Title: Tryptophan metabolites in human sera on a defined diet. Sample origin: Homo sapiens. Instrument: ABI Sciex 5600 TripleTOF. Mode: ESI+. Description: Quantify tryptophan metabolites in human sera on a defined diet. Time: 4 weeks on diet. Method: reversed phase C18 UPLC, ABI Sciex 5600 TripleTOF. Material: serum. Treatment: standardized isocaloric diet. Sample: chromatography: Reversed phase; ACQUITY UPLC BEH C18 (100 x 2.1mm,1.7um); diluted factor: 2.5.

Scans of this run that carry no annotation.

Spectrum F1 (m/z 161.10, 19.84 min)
Mass | rel. int.
:--- | :---
55.91 | 65.7
56.93 | 44.2
57.90 | 39.6
71.89 | 33.1
72.01 | 22.1
72.90 | 100.0
74.90 | 67.6
84.92 | 83.9
96.91 | 22.4
98.91 | 71.2
115.90 | 21.0
116.01 | 28.0
119.88 | 42.7
161.03 | 24.8

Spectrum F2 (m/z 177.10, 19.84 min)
Mass | rel. int.
:--- | :---
55.91 | 47.9
56.91 | 16.3
71.89 | 20.8
72.90 | 100.0
89.90 | 7.2
96.91 | 4.1

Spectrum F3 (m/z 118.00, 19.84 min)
Mass | rel. int.
:--- | :---
55.91 | 44.3
56.02 | 3.7
56.91 | 8.4
57.90 | 3.8
58.04 | 36.0
59.04 | 9.5
59.90 | 14.4
71.89 | 21.1
72.90 | 100.0
73.91 | 4.3
76.90 | 14.6
89.90 | 3.5
118.03 | 8.1

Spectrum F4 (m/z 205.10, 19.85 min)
Mass | rel. int.
:--- | :---
55.91 | 67.2
56.91 | 100.0
65.01 | 22.9
72.90 | 76.8
96.91 | 41.9
96.92 | 93.2
141.94 | 33.8
145.86 | 34.3
205.00 | 13.6

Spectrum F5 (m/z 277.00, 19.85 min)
Mass | rel. int.
:--- | :---
111.81 | 35.8
128.82 | 38.5
217.76 | 100.0

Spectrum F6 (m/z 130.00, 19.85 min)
Mass | rel. int.
:--- | :---
55.91 | 100.0
56.02 | 44.2
59.90 | 24.4
60.95 | 18.4
60.96 | 43.0
69.90 | 19.7
70.91 | 6.6
71.90 | 6.7
72.90 | 33.6
84.00 | 28.8
84.01 | 14.4
84.04 | 21.6
89.89 | 22.4

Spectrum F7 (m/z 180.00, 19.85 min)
Mass | rel. int.
:--- | :---
120.90 | 100.0
138.90 | 33.8

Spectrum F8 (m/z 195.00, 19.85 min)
Mass | rel. int.
:--- | :---
55.91 | 71.4
125.01 | 53.4
194.98 | 100.0

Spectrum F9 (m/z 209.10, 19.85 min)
Mass | rel. int.
:--- | :---
55.91 | 5.4
71.67 | 3.2
71.89 | 17.0
72.90 | 23.9
81.03 | 4.3
92.86 | 8.8
132.84 | 100.0
149.84 | 50.7
151.99 | 7.1
160.83 | 3.6
164.99 | 3.7
167.84 | 22.6
177.83 | 20.7
190.85 | 37.3

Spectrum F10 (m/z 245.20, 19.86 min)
Mass | rel. int.
:--- | :---
51.91 | 100.0

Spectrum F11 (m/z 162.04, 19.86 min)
Mass | rel. int.
:--- | :---
55.90 | 53.9
56.92 | 13.6
57.91 | 86.4
58.91 | 20.7
62.95 | 14.3
62.95 | 53.6
72.91 | 100.0
89.89 | 34.2
95.92 | 8.8
98.91 | 89.6
98.92 | 17.9
99.92 | 9.0
127.92 | 20.4
131.92 | 20.7

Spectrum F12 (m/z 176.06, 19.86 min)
Mass | rel. int.
:--- | :---
55.91 | 100.0
56.91 | 10.1
60.96 | 8.4
71.89 | 18.1
72.90 | 61.7
72.95 | 11.4
77.00 | 37.5
88.88 | 5.0
100.88 | 21.5
116.92 | 23.1
